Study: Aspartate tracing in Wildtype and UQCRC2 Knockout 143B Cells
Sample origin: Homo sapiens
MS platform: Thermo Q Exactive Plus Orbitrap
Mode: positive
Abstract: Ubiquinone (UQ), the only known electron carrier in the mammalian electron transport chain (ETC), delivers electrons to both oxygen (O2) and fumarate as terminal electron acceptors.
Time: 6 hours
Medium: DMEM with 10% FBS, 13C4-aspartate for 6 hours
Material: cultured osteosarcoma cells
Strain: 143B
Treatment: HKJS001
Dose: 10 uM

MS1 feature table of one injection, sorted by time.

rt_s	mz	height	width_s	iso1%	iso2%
457	147.168	1.0e5	70	-	-
457	164.067	9.7e4	58	-	-
457	109.076	6.4e4	153	-	-
457	300.165	5.9e4	17	-	-
457	293.063	4.8e4	15	-	-
457	141.051	4.7e4	39	-	-
457	75.094	4.1e4	42	-	-
457	125.096	3.8e4	26	-	-
457	97.040	3.7e4	25	-	-
457	230.106	3.6e4	12	-	-
457	204.123	3.6e4	19	-	-
457	84.012	3.5e4	38	-	-
457	113.116	3.1e4	15	-	-
458	185.111	1.8e5	10	-	-
458	289.048	6.9e4	29	-	-
458	203.006	5.6e4	36	-	-
458	122.006	5.5e4	20	-	-
458	171.143	4.6e4	10	-	-
458	181.031	4.3e4	12	-	-
458	322.106	4.0e4	6	-	-
458	304.190	3.7e4	35	-	-
458	83.015	3.4e4	25	-	-
458	120.972	3.1e4	12	-	-
458	611.183	3.1e4	12	-	-
460	128.953	1.5e5	35	-	-
460	246.082	4.8e4	9	-	-
460	139.112	4.0e4	31	-	-
461	196.073	1.1e5	19	-	-
461	161.132	4.4e4	44	-	-
461	164.128	3.9e4	49	-	-
461	89.073	3.8e4	26	-	-
461	133.105	3.5e4	15	-	-
461	165.102	3.4e4	16	-	-
463	82.014	2.4e5	49	-	-
463	260.171	9.5e4	15	-	-
463	229.235	5.4e4	197	-	-
463	185.128	4.9e4	15	-	-
463	212.127	4.2e4	17	-	-
463	198.149	3.3e4	9	-	-
463	192.102	3.1e4	20	-	-
463	297.116	2.9e4	12	-	-
463	269.247	2.4e4	9	-	-
463	89.025	2.3e4	7	-	-
464	275.134	2.2e5	20	-	-
464	247.140	1.1e5	12	-	-
464	257.124	5.8e4	13	-	-
464	129.070	4.3e4	44	-	-
464	267.143	4.3e4	28	-	-
464	286.958	3.5e4	22	-	-
464	283.263	2.6e4	13	-	-
466	141.006	7.5e4	12	-	-
466	74.099	7.3e4	32	-	-
466	88.079	6.5e4	19	-	-
466	187.108	4.8e4	20	-	-
466	163.123	3.8e4	13	-	-
466	199.170	3.1e4	12	-	-
466	124.052	2.7e4	20	-	-
467	124.042	7.8e4	9	-	-
467	98.097	5.4e4	76	-	-
467	143.003	3.8e4	6	-	-
467	99.056	3.4e4	39	-	-
468	282.118	8.2e4	10	-	-
468	223.169	5.3e4	47	-	-
468	168.123	5.0e4	41	-	-
468	80.948	4.1e4	7	-	-
468	186.149	4.0e4	15	-	-
470	274.092	1.3e5	14	-	-
470	212.109	7.0e4	49	-	-
470	113.071	6.0e4	119	-	-
470	191.102	5.1e4	7	-	-
470	73.029	5.0e4	79	-	-
470	127.123	4.9e4	39	-	-
470	99.092	3.1e4	13	-	-
473	157.097	1.5e5	27	-	-
473	146.081	1.2e5	30	-	-
474	666.130	1.4e5	16	-	-
474	214.067	1.1e5	19	-	-
474	84.081	9.4e4	6	-	-
474	173.040	9.1e4	17	-	-
474	292.102	7.7e4	9	-	-
476	290.134	1.0e5	7	-	-
476	130.123	9.5e4	44	-	-
477	526.196	2.4e5	11	-	-
477	221.018	2.3e5	14	-	-
477	374.637	1.3e5	10	-	-
477	164.107	6.9e4	32	-	-
479	270.093	1.7e5	9	-	-
479	122.070	1.5e5	16	-	-
479	389.345	1.2e5	26	-	-
480	246.087	2.0e5	14	-	-
480	261.603	1.6e5	10	-	-
480	206.991	1.0e5	13	-	-
480	71.072	7.9e4	9	-	-
481	318.077	1.7e5	13	-	-
481	446.158	1.3e5	16	-	-
481	105.104	8.1e4	22	-	-
481	206.066	7.2e4	29	-	-
483	251.016	2.1e5	13	-	-
483	497.058	2.0e5	10	-	-
483	523.198	1.9e5	10	-	-
483	166.062	1.7e5	10	-	-
483	715.061	1.5e5	13	-	-
483	211.962	1.4e5	20	-	-
483	298.063	1.3e5	17	-	-
483	444.055	1.2e5	13	-	-
483	717.060	1.0e5	14	-	-
484	499.056	2.1e5	13	-	-
484	389.179	2.0e5	11	-	-
484	446.053	1.3e5	9	-	-
484	340.047	1.1e5	7	-	-
484	163.075	1.0e5	10	-	-
484	380.151	9.0e4	13	-	-
486	120.061	1.4e5	6	-	-
486	338.050	1.4e5	24	-	-
486	152.107	1.0e5	16	-	-
487	335.094	2.1e5	16	-	-
487	163.111	2.0e5	94	-	-
487	316.055	1.6e5	17	-	-
487	711.068	1.5e5	17	-	-
487	713.065	1.5e5	17	-	-
487	297.242	1.2e5	17	-	-
487	164.092	8.0e4	7	-	-
489	501.053	1.2e5	19	-	-
489	144.138	1.0e5	17	-	-
489	169.086	9.8e4	10	-	-
490	73.790	1.5e5	12	-	-
490	284.079	1.4e5	10	-	-
490	153.091	1.0e5	44	-	-
490	301.127	9.9e4	7	-	-
490	161.096	8.7e4	14	-	-
490	180.067	8.3e4	9	-	-
490	87.056	6.9e4	10	-	-
490	263.081	6.7e4	9	-	-
491	114.055	1.5e5	23	-	-
491	243.185	1.5e5	7	-	-
491	93.045	1.2e5	33	-	-
491	237.163	1.0e5	20	-	-
491	339.108	6.6e4	6	-	-
491	73.789	5.6e4	7	-	-
493	132.069	2.2e5	16	-	-
493	132.087	1.5e5	30	-	-
493	212.086	1.5e5	9	-	-
493	105.045	8.6e4	10	-	-
494	333.063	1.6e5	19	-	-
494	381.145	1.4e5	6	-	-
494	428.036	1.3e5	14	-	-
494	192.039	1.2e5	16	-	-
494	157.074	9.1e4	19	-	-
494	139.050	9.1e4	29	-	-
494	215.094	7.7e4	14	-	-
496	130.123	9.0e4	23	-	-
496	331.110	6.6e4	7	-	-
496	186.106	5.9e4	9	-	-
497	141.006	9.1e4	13	-	-
497	168.069	8.1e4	26	-	-
497	105.070	7.0e4	10	-	-
497	207.014	6.9e4	7	-	-
497	94.065	6.9e4	10	-	-
497	136.112	6.3e4	9	-	-
497	124.041	5.4e4	12	-	-
499	225.053	2.3e5	19	-	-
499	102.128	1.9e5	34	-	-
499	166.086	1.2e5	23	-	-
499	110.060	1.1e5	19	-	-
499	267.195	7.1e4	16	-	-
499	113.071	6.7e4	10	-	-
499	142.086	6.0e4	11	-	-
500	133.101	1.1e5	44	-	-
500	74.098	1.0e5	11	-	-
500	358.065	1.0e5	13	-	-
500	85.052	9.5e4	7	-	-
502	130.039	2.4e5	14	-	-
502	147.063	2.2e5	17	-	-
502	461.183	2.2e5	11	-	-
502	147.097	1.9e5	16	-	-
502	147.054	1.3e5	20	-	-
502	495.133	1.3e5	7	-	-
502	371.046	1.2e5	11	-	-
502	351.060	1.1e5	9	-	-
502	147.100	1.0e5	17	-	-
502	107.061	1.0e5	19	-	-
502	314.268	1.0e5	30	-	-
502	283.174	8.2e4	14	-	-
502	200.200	7.2e4	32	-	-
503	130.062	2.4e5	19	-	-
503	337.096	1.6e5	14	-	-
503	272.171	1.4e5	21	-	-
503	244.022	1.1e5	9	-	-
503	172.079	1.1e5	17	-	-
503	133.057	9.8e4	14	-	-
503	223.169	5.7e4	14	-	-
504	95.013	1.6e5	14	-	-
504	119.090	1.2e5	13	-	-
504	271.143	9.2e4	19	-	-
504	138.091	9.0e4	19	-	-
504	125.038	8.2e4	29	-	-
506	146.092	2.0e5	17	-	-
506	440.128	1.5e5	9	-	-
506	328.010	1.3e5	9	-	-
506	610.182	9.9e4	14	-	-
506	103.058	7.4e4	9	-	-
506	92.017	6.2e4	11	-	-
507	169.985	1.5e5	11	-	-
507	244.165	1.3e5	24	-	-
507	159.099	1.1e5	36	-	-
507	381.078	1.1e5	9	-	-
507	136.112	1.0e5	13	-	-
507	550.627	9.5e4	10	-	-
507	109.076	6.5e4	26	-	-
509	130.099	2.3e5	17	-	-
509	210.072	1.8e5	21	-	-
509	419.074	1.2e5	9	-	-
509	84.053	1.1e5	13	-	-
509	279.101	9.8e4	40	-	-
509	169.086	8.5e4	13	-	-
509	193.133	6.8e4	11	-	-
509	86.006	5.6e4	10	-	-
509	73.029	4.9e4	19	-	-
510	522.119	2.5e5	9	-	-
510	647.133	1.3e5	9	-	-
510	773.074	1.2e5	7	-	-
510	148.004	1.1e5	13	-	-
510	297.242	1.0e5	14	-	-
510	105.070	7.1e4	10	-	-
510	170.117	6.3e4	9	-	-
510	428.274	5.9e4	11	-	-
512	108.012	1.6e5	11	-	-
512	178.035	1.4e5	39	-	-
512	227.113	1.2e5	11	-	-
512	111.055	1.1e5	36	-	-
512	233.076	8.1e4	7	-	-
512	81.070	7.9e4	32	-	-
512	168.123	7.4e4	9	-	-
512	349.117	6.7e4	11	-	-
513	91.029	1.3e5	36	-	-
513	277.200	8.0e4	13	-	-
513	110.060	7.8e4	9	-	-
513	190.107	7.4e4	9	-	-
513	206.066	5.6e4	6	-	-
513	115.054	4.9e4	13	-	-
514	519.178	1.9e5	13	-	-
514	683.133	1.7e5	7	-	-
514	82.014	1.5e5	24	-	-
514	72.045	1.4e5	17	-	-
514	134.045	1.2e5	9	-	-
514	333.176	1.2e5	9	-	-
514	115.964	1.1e5	23	-	-
514	251.069	9.5e4	19	-	-
514	251.036	9.2e4	7	-	-
514	193.122	9.1e4	30	-	-
516	298.096	1.1e5	19	-	-
516	178.122	1.1e5	6	-	-
516	114.111	1.0e5	23	-	-
516	235.128	1.0e5	7	-	-
516	144.065	9.0e4	13	-	-
516	146.081	7.9e4	9	-	-
516	154.122	6.7e4	9	-	-
516	168.138	5.5e4	13	-	-
516	169.133	5.2e4	9	-	-
517	243.185	2.2e5	9	-	-
517	172.146	1.0e5	11	-	-
517	117.102	9.9e4	34	-	-
517	156.990	9.2e4	19	-	-
519	308.105	1.8e5	6	-	-
519	166.122	9.5e4	14	-	-
520	77.022	7.3e4	9	-	-
522	87.044	1.9e5	17	-	-
522	196.126	1.7e5	9	-	-
522	100.022	1.3e5	4	-	-
523	291.064	1.4e5	14	-	-
524	184.117	2.3e5	21	-	-
527	166.026	1.3e5	18	-	-
530	91.784	2.1e5	16	-	-
531	264.047	1.8e5	31	-	-
533	286.590	1.6e5	14	-	-
533	125.002	1.5e5	10	-	-
533	76.040	1.3e5	13	-	-
534	102.128	1.7e5	128	-	-
536	79.042	1.3e5	9	-	-
536	131.047	1.1e5	11	-	-
539	85.029	2.4e5	16	-	-
539	132.054	1.7e5	11	-	-
540	317.082	1.9e5	9	-	-
540	351.032	1.6e5	9	-	-
540	387.045	1.5e5	11	-	-
540	141.066	1.1e5	10	-	-
540	264.054	9.0e4	14	-	-
541	114.055	1.9e5	19	-	-
541	118.061	1.6e5	13	-	-
541	611.099	1.1e5	27	-	-
541	215.094	8.5e4	41	-	-
541	130.057	7.0e4	9	-	-
543	337.017	1.2e5	9	-	-
543	214.059	1.1e5	7	-	-
543	303.067	1.0e5	7	-	-
543	91.029	9.0e4	97	-	-
543	93.045	8.9e4	30	-	-
543	190.011	8.1e4	13	-	-
543	141.983	7.0e4	20	-	-
543	373.029	6.1e4	12	-	-
543	148.075	4.9e4	12	-	-
544	144.065	2.3e5	26	-	-
544	139.988	2.2e5	32	-	-
544	346.046	1.6e5	13	-	-
544	170.092	1.1e5	24	-	-
544	81.045	1.0e5	134	-	-
544	98.060	9.4e4	27	-	-
544	791.152	5.1e4	19	-	-
546	285.119	7.7e4	12	-	-
546	339.079	6.3e4	10	-	-
546	231.988	4.7e4	19	-	-
547	340.027	2.3e5	13	-	-
547	120.048	1.8e5	12	-	-
547	212.084	1.5e5	12	-	-
547	187.001	1.5e5	17	-	-
547	323.001	1.3e5	10	-	-
547	76.031	9.2e4	10	-	-
547	178.009	5.8e4	14	-	-
547	109.076	5.4e4	68	-	-
547	136.076	4.7e4	13	-	-
547	223.169	4.5e4	13	-	-
547	352.305	4.0e4	7	-	-
549	111.075	1.1e5	43	-	-
549	327.015	8.9e4	7	-	-
549	271.103	8.8e4	14	-	-
549	157.074	6.6e4	9	-	-
549	137.055	6.3e4	13	-	-
549	251.166	4.6e4	9	-	-
550	120.066	2.0e5	88	-	-
550	230.991	9.4e4	17	-	-
550	289.051	8.4e4	10	-	-
550	249.108	6.2e4	16	-	-
550	157.097	6.2e4	55	-	-
550	324.996	5.0e4	7	-	-
550	516.425	4.6e4	48	-	-
552	395.108	2.0e5	14	-	-
552	519.178	1.8e5	28	24	-
552	519.126	1.3e5	16	-	-
552	310.112	7.2e4	13	-	-
552	124.041	6.8e4	22	-	-
552	213.040	6.5e4	12	-	-
552	195.138	4.5e4	54	-	-
552	105.954	4.4e4	22	-	-
552	757.087	4.1e4	10	-	-
552	235.004	3.8e4	10	-	-
552	252.144	3.4e4	22	-	-
553	114.066	2.2e5	16	-	-
553	741.124	6.7e4	9	-	-
553	197.040	6.6e4	12	-	-
553	428.178	5.5e4	14	-	-
553	292.102	5.4e4	14	-	-
553	308.279	4.0e4	71	-	-
553	163.123	3.7e4	12	-	-
554	290.020	2.1e5	16	-	-
554	423.130	1.1e5	13	-	-
554	324.058	1.1e5	15	-	-
554	234.025	9.9e4	17	-	-
554	168.065	9.7e4	20	-	-
554	819.123	9.4e4	14	-	-
554	615.153	7.2e4	20	-	-
554	445.060	7.1e4	12	-	-
554	267.143	4.5e4	31	-	-
554	422.035	4.5e4	12	-	-
554	282.279	4.2e4	22	-	-
554	399.250	4.1e4	12	-	-
554	226.180	3.7e4	20	-	-
556	405.008	1.5e5	16	-	-
556	194.032	1.1e5	15	-	-
556	169.072	7.9e4	15	-	-
556	90.055	7.4e4	48	-	-
556	275.038	6.4e4	13	-	-
556	248.123	4.6e4	9	-	-
556	339.263	4.6e4	44	-	-
556	841.102	4.5e4	7	-	-
556	304.190	3.6e4	12	-	-
556	335.278	3.2e4	9	-	-
556	158.165	3.0e4	6	-	-
557	126.055	9.3e4	30	-	-
557	112.051	7.0e4	20	-	-
557	195.016	5.4e4	16	-	-
557	426.991	4.6e4	16	-	-
557	151.112	4.2e4	13	-	-
557	122.071	3.9e4	12	-	-
557	237.184	3.3e4	12	-	-
557	173.074	3.0e4	15	-	-
559	630.071	2.4e5	20	21	-
559	205.082	7.8e4	16	-	-
559	127.123	4.0e4	25	-	-
559	227.127	3.8e4	76	-	-
560	456.200	9.3e4	20	-	-
560	653.145	6.6e4	19	-	-
560	388.181	4.9e4	17	-	-
560	270.148	4.5e4	31	-	-
560	223.096	4.2e4	23	-	-
562	192.032	9.3e4	16	-	-
562	217.107	3.5e4	15	-	-
562	135.117	3.4e4	10	-	-
563	646.043	4.3e4	16	-	-
563	259.092	4.0e4	13	-	-
563	214.158	3.7e4	15	-	-
